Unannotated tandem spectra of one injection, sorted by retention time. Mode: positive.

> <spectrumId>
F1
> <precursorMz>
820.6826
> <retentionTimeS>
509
#m/z  相対強度
184.074  20
185.079  5
186.076  4
655.619  3
761.647  4
762.599  35
764.583  2
765.614  5
778.613  3
779.594  3
798.706  3
801.671  4
802.686  10
803.692  8
815.705  6
816.707  9
817.705  4
820.681  100

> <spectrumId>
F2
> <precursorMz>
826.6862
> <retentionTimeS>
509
#m/z  相対強度
184.073  27
493.389  2
654.612  10
767.613  2
778.606  30
779.609  2
808.697  3
815.701  100
816.703  10

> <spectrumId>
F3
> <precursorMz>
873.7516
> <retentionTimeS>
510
#m/z  相対強度
184.074  16
815.700  100
873.754  16

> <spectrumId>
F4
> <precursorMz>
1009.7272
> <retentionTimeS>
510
#m/z  相対強度
184.073  12
815.701  100
1009.730  27

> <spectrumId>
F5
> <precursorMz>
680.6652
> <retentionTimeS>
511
#m/z  相対強度
59.063  25
263.241  1
264.268  2
381.301  10
383.315  8
407.316  8
409.332  17
435.347  4
495.266  1
547.471  6
551.331  1
575.504  18
604.602  6
607.392  2
622.608  2
663.456  5
663.556  1
680.664  100

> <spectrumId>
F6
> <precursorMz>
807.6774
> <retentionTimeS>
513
#m/z  相対強度
59.062  4
184.075  11
185.076  2
534.427  1
624.512  1
624.567  1
624.589  1
645.532  1
645.557  1
682.310  1
747.590  4
748.500  2
748.556  3
748.618  1
749.625  1
790.675  1
805.029  1
807.679  100

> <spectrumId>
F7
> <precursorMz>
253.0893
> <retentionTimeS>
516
#m/z  相対強度
59.063  47
88.937  3
114.953  3
116.968  70
134.979  6
152.989  3
195.037  100
253.090  11

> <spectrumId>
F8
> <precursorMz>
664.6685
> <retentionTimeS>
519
#m/z  相対強度
59.063  15
278.284  1
279.288  2
280.290  1
606.618  3
628.641  1
629.538  2
646.643  12
647.543  2
647.659  1
662.520  1
664.670  100

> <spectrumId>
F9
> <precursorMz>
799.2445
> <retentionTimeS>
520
#m/z  相対強度
59.062  10
184.073  11
217.018  48
393.036  2
411.047  90
587.065  5
605.073  33
760.582  4
781.090  2
782.562  4
799.247  100

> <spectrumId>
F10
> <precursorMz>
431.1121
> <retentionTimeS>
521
#m/z  相対強度
116.968  16
134.977  3
195.035  71
237.084  100
431.116  12

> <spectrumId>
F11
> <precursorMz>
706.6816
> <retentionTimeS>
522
#m/z  相対強度
59.063  15
261.220  3
383.317  10
385.349  4
407.316  14
409.330  20
411.347  13
433.333  25
435.350  12
461.360  9
547.471  36
573.487  21
601.519  26
607.612  2
630.619  4
671.563  4
689.577  11
706.679  100

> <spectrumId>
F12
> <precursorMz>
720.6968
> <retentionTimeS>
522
#m/z  相対強度
59.062  10
184.075  3
271.231  1
278.280  1
369.349  1
383.317  1
579.531  14
605.524  1
644.628  4
661.519  1
703.551  2
718.337  1
720.697  100

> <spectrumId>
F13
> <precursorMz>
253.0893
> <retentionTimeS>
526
#m/z  相対強度
59.063  47
88.937  3
114.953  2
116.969  64
134.979  6
152.989  3
195.037  100
253.092  11

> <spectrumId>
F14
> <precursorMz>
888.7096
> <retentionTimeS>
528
#m/z  相対強度
59.062  8
184.070  4
195.036  25
253.089  100
573.479  6
591.520  8
599.503  11
694.663  8
694.691  12
781.547  4
803.504  8
803.573  8
830.679  8
830.719  19
853.713  15
853.740  10
871.743  12
888.703  68

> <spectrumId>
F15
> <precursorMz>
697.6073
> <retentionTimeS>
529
#m/z  相対強度
59.063  33
293.211  1
311.223  1
312.226  1
369.352  7
370.354  11
582.541  1
582.562  1
680.569  3
697.607  100

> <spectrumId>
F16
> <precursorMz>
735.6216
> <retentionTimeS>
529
#m/z  相対強度
59.062  37
97.078  6
125.004  5
184.072  40
250.250  6
264.271  23
419.338  9
575.490  13
576.490  9
576.508  12
600.587  4
600.610  7
610.246  17
618.618  100
636.633  38
677.520  9
700.403  7
718.623  7

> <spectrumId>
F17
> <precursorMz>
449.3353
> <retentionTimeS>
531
#m/z  相対強度
59.062  100
195.037  14
255.008  5
255.138  7
389.079  12
449.339  92

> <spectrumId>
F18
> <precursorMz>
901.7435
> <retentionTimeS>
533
#m/z  相対強度
59.062  3
184.073  1
195.037  2
237.082  14
604.438  1
673.629  1
718.608  1
718.619  1
737.444  2
838.554  1
841.487  1
841.543  1
841.692  1
842.604  10
843.670  1
884.680  1
898.821  1
901.748  100

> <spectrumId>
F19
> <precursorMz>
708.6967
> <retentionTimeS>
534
#m/z  相対強度
59.063  19
263.238  2
409.331  21
411.346  21
435.347  7
437.362  31
463.378  13
465.394  4
491.410  12
493.423  2
519.439  11
521.455  7
547.471  19
575.503  31
603.532  3
632.634  5
691.587  2
708.693  100

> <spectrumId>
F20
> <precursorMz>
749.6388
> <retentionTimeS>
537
#m/z  相対強度
59.063  16
264.268  6
282.276  1
432.349  1
433.352  2
602.621  1
614.614  1
632.633  32
650.645  9
672.622  3
747.250  1
749.637  100

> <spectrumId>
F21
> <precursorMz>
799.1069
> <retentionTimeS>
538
#m/z  相対強度
217.017  51
393.032  3
411.047  100
587.055  6
605.075  31
799.108  18

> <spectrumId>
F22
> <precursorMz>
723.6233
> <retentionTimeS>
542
#m/z  相対強度
59.062  19
452.383  1
580.353  1
608.569  1
706.505  3
721.262  1
723.624  100

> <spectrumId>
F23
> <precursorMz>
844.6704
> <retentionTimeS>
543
#m/z  相対強度
116.968  6
184.073  38
185.078  4
195.036  100
237.083  2
632.637  5
674.643  2
786.601  43
827.688  2
841.998  2

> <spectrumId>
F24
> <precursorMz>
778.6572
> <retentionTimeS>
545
#m/z  相対強度
221.046  4
237.044  3
461.297  2
467.407  4
473.325  5
491.339  3
495.439  3
521.455  2
523.467  6
547.472  13
549.489  26
551.504  9
575.501  33
577.523  15
731.581  2
743.622  29
761.627  10
778.653  100

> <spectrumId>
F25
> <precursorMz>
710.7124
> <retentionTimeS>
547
#m/z  相対強度
59.063  14
409.332  1
435.343  1
436.352  1
437.359  2
438.380  1
439.377  1
521.462  1
549.479  1
550.486  2
551.497  5
579.527  1
634.650  2
647.650  1
652.652  2
675.602  1
708.432  1
710.712  100

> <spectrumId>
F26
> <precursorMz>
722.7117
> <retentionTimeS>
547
#m/z  相対強度
59.063  13
369.352  4
423.351  3
425.361  6
437.359  2
449.362  4
451.377  3
463.380  3
477.398  3
521.459  2
547.472  2
561.492  2
575.506  3
589.523  3
646.655  4
664.665  2
705.500  2
722.713  100

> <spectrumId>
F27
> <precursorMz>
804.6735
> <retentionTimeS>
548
#m/z  相対強度
184.073  6
313.274  2
493.426  3
495.440  10
521.455  5
531.400  2
545.458  2
547.476  5
549.485  6
573.488  19
575.502  40
577.518  12
601.519  7
603.536  2
621.491  3
745.475  4
787.640  7
804.677  100

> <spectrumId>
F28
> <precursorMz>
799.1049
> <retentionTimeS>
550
#m/z  相対強度
217.018  48
393.038  4
411.047  100
587.062  5
597.484  2
605.074  34
780.720  5
799.100  18

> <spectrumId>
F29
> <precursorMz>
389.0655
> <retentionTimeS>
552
#m/z  相対強度
116.968  25
134.979  4
195.036  100
371.055  23
389.065  8

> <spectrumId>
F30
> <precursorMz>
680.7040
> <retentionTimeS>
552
#m/z  相対強度
59.063  14
360.356  2
367.336  26
369.349  12
370.344  2
383.337  3
414.275  2
495.265  8
551.326  7
551.353  3
607.392  15
622.649  2
645.546  2
645.571  3
662.665  7
663.455  40
663.531  2
680.700  100

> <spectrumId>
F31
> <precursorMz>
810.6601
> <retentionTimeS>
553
#m/z  相対強度
184.073  6
465.394  11
489.395  2
491.410  3
523.472  4
537.401  3
537.451  13
539.411  1
551.501  3
565.482  7
571.471  2
597.481  1
599.506  2
623.503  3
627.534  1
751.521  1
793.631  5
810.657  100

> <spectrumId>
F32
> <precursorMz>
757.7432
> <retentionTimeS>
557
#m/z  相対強度
83.087  2
100.113  29
184.074  2
337.241  9
338.243  7
355.250  1
356.255  2
397.288  2
398.297  1
417.318  1
439.379  1
465.406  1
554.517  1
575.512  1
696.579  1
697.587  26
715.594  1
757.742  100

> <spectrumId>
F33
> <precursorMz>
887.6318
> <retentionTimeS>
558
#m/z  相対強度
195.036  100
542.424  6
566.483  7
567.440  6
568.440  10
573.488  7
574.487  10
575.502  11
576.506  15
588.473  12
589.481  11
590.486  17
600.510  8
602.518  6
613.471  8
614.488  27
852.705  11
870.726  66

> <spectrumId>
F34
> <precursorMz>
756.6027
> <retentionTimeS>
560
#m/z  相対強度
184.074  2
337.242  13
355.256  4
397.294  2
416.312  1
524.479  2
525.470  2
551.510  1
696.582  35
697.596  1
756.605  100

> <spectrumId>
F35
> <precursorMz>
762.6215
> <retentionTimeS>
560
#m/z  相対強度
184.074  4
463.377  36
465.395  96
489.394  8
491.410  82
493.424  8
517.427  11
519.441  25
521.456  4
545.457  31
547.471  16
573.489  71
575.505  17
579.525  7
601.519  30
680.622  100
702.607  6
745.630  17

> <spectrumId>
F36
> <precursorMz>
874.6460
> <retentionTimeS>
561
#m/z  相対強度
217.018  47
555.446  2
680.620  100
874.651  85

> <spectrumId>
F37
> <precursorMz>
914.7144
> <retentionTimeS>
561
#m/z  相対強度
195.036  69
577.517  20
591.502  14
595.467  15
597.483  13
599.500  49
601.519  44
603.535  17
615.497  53
617.513  100
619.528  12
623.504  12
627.537  18
752.749  17
854.570  15
879.738  60
897.704  10
897.753  37

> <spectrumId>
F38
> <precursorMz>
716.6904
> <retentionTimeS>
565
#m/z  相対強度
59.063  25
438.361  1
459.336  1
460.346  2
552.512  2
574.482  1
574.514  1
575.492  1
699.574  2
699.603  1
716.692  100

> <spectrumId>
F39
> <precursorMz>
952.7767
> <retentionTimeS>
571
#m/z  相対強度
59.063  5
184.072  9
621.293  3
633.481  8
712.639  6
743.630  5
744.600  3
758.563  100
845.533  4
867.686  11
867.729  3
870.644  8
870.681  18
870.731  3
894.672  3
894.725  8
935.703  6
935.729  10

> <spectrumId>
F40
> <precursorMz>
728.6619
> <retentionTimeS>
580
#m/z  相対強度
439.380  2
453.394  8
454.398  21
455.401  18
467.418  2
468.412  4
469.413  6
482.428  5
483.430  5
496.447  2
510.456  3
538.494  2
539.496  7
551.501  2
552.508  7
553.512  14
567.522  3
728.661  100

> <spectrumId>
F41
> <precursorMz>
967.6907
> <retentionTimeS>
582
#m/z  相対強度
195.036  72
201.163  5
267.210  4
337.274  16
338.279  8
621.485  58
622.489  100
645.486  4
646.491  10
647.502  47
648.505  99
669.488  9
670.491  21
950.732  42

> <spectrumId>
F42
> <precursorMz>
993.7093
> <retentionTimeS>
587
#m/z  相対強度
116.968  3
195.036  73
311.235  3
337.273  3
645.474  3
647.501  47
648.502  100
672.503  6
673.517  4
674.533  5
695.495  3
695.528  3
696.503  11
976.727  9
976.755  16

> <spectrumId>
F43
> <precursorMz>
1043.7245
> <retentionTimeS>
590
#m/z  相対強度
116.968  6
184.071  2
195.036  100
295.135  3
696.506  2
697.525  2
698.521  6
848.659  5
848.687  8
849.680  53
873.697  13
898.681  2
923.703  3
944.709  5
958.653  5

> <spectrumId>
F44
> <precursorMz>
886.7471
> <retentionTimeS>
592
#m/z  相対強度
313.274  2
551.501  17
573.487  3
575.502  69
577.517  62
587.466  2
589.481  2
599.503  6
601.515  4
603.536  3
613.479  6
627.529  2
851.711  3
869.720  28
873.694  2
886.744  100

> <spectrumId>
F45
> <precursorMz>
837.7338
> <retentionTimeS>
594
#m/z  相対強度
313.272  4
314.278  2
523.471  4
524.475  7
546.464  2
549.484  8
550.490  15
551.502  23
552.505  50
563.473  2
564.470  5
577.516  20
578.522  51
580.533  3
606.555  5
778.616  2
820.703  8
837.731  100

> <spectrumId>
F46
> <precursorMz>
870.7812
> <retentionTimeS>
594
#m/z  相対強度
548.475  15
549.479  14
570.460  10
571.467  24
572.475  39
573.481  62
574.491  54
575.495  67
576.505  37
577.509  40
595.469  9
596.474  34
597.480  51
598.489  29
599.494  39
601.511  11
835.702  15
853.716  100

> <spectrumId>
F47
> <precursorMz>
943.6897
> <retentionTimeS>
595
#m/z  相対強度
195.037  30
201.165  6
267.212  5
285.223  5
311.240  7
312.242  3
313.276  18
314.277  7
597.488  52
598.491  87
621.490  5
622.491  11
623.504  55
624.507  100
669.488  11
670.490  27
926.733  38
940.722  5

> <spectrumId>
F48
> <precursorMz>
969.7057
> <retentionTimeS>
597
#m/z  相対強度
195.037  80
311.239  5
337.275  5
339.290  11
340.294  5
621.487  5
622.489  9
623.502  60
624.506  100
647.503  13
648.504  29
649.518  32
650.520  65
669.488  6
670.489  16
672.505  8
952.745  41
966.657  5

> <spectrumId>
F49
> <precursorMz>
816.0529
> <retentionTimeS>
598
#m/z  相対強度
184.073  100
185.078  4
495.438  9
516.510  4
519.430  5
521.455  4
523.466  5
543.441  17
545.456  3
547.452  3
549.487  14
551.507  18
571.471  5
575.502  5
577.518  39
758.569  15
797.692  3
799.693  5

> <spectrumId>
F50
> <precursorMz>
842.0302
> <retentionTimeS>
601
#m/z  相対強度
313.276  15
521.457  22
523.470  100
545.453  20
547.477  17
549.489  22
551.496  23
569.456  59
573.496  14
575.504  64
577.526  35
597.491  31
601.502  16
603.526  15
783.557  15
823.665  50
823.695  32
825.692  42

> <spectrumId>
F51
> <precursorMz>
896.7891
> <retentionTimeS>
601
#m/z  相対強度
313.274  8
549.482  9
550.490  15
551.492  12
574.490  19
575.499  50
576.505  100
577.509  98
597.482  14
598.489  24
599.497  47
601.509  8
621.484  8
622.489  29
623.493  38
624.504  7
625.507  10
879.732  70

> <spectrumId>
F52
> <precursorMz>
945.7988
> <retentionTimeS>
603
#m/z  相対強度
195.037  30
313.275  9
339.288  8
598.490  8
599.503  61
600.506  100
623.502  40
624.505  73
625.519  24
626.522  45
646.489  13
647.502  8
648.503  18
650.523  10
671.503  8
672.506  20
928.747  57
942.739  7

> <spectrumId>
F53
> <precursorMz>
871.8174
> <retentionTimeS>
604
#m/z  相対強度
261.222  14
262.225  8
550.491  6
571.471  21
572.475  35
573.485  66
574.488  84
575.501  62
576.504  80
597.486  57
598.489  79
599.502  39
600.504  59
602.521  12
626.521  6
836.719  24
854.727  100
868.959  9

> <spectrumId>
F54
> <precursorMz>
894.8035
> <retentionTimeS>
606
#m/z  相対強度
267.210  3
285.222  4
293.227  5
311.240  14
313.274  7
547.469  4
549.486  100
573.486  9
575.502  40
577.518  3
595.470  10
597.486  11
599.501  3
621.486  42
623.502  32
649.517  10
877.724  31
891.871  4

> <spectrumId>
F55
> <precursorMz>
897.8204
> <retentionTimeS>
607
#m/z  相対強度
261.221  6
574.489  10
575.502  11
576.505  19
597.486  44
598.489  74
599.501  66
600.503  94
601.517  46
602.520  74
604.535  8
623.500  10
624.505  22
625.517  6
626.520  12
862.734  15
880.742  100
894.880  8

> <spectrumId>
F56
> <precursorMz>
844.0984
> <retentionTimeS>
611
#m/z  相対強度
287.238  10
313.273  14
521.453  9
523.470  95
545.459  22
547.474  43
549.482  48
551.504  25
571.474  100
573.491  51
575.502  30
577.522  76
599.501  40
603.527  9
809.706  10
825.694  41
826.679  8
827.716  35

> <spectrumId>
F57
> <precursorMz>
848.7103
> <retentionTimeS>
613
#m/z  相対強度
547.472  12
548.475  33
549.482  56
550.490  75
551.493  78
552.506  18
553.509  18
573.487  27
574.490  84
575.494  100
576.505  62
577.508  70
579.524  7
601.517  6
602.521  25
603.525  34
813.722  8
831.731  33

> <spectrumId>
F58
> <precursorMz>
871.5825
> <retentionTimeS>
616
#m/z  相対強度
313.274  16
523.471  11
524.475  13
549.486  23
550.489  37
551.499  71
552.505  100
572.475  11
573.485  15
574.489  22
575.500  17
576.504  24
578.522  8
597.484  39
598.489  85
599.498  11
600.506  17
854.729  61

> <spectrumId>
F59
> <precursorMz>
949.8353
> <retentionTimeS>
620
#m/z  相対強度
311.237  6
312.241  3
339.289  6
575.499  4
576.505  6
601.519  8
602.520  13
603.534  66
604.537  100
628.537  5
648.506  6
649.518  22
650.521  46
651.531  5
652.537  9
676.538  7
932.775  37
946.749  4

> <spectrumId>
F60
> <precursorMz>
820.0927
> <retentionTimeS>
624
#m/z  相対強度
184.074  7
518.512  12
521.453  33
521.480  23
523.478  67
547.465  48
547.487  13
549.479  30
549.494  8
575.502  100
577.513  6
802.800  26

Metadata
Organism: Homo sapiens
Material: fasted plasma
Clinical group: bipolar disorder (type I)
Method: positive mode QTOF
Study: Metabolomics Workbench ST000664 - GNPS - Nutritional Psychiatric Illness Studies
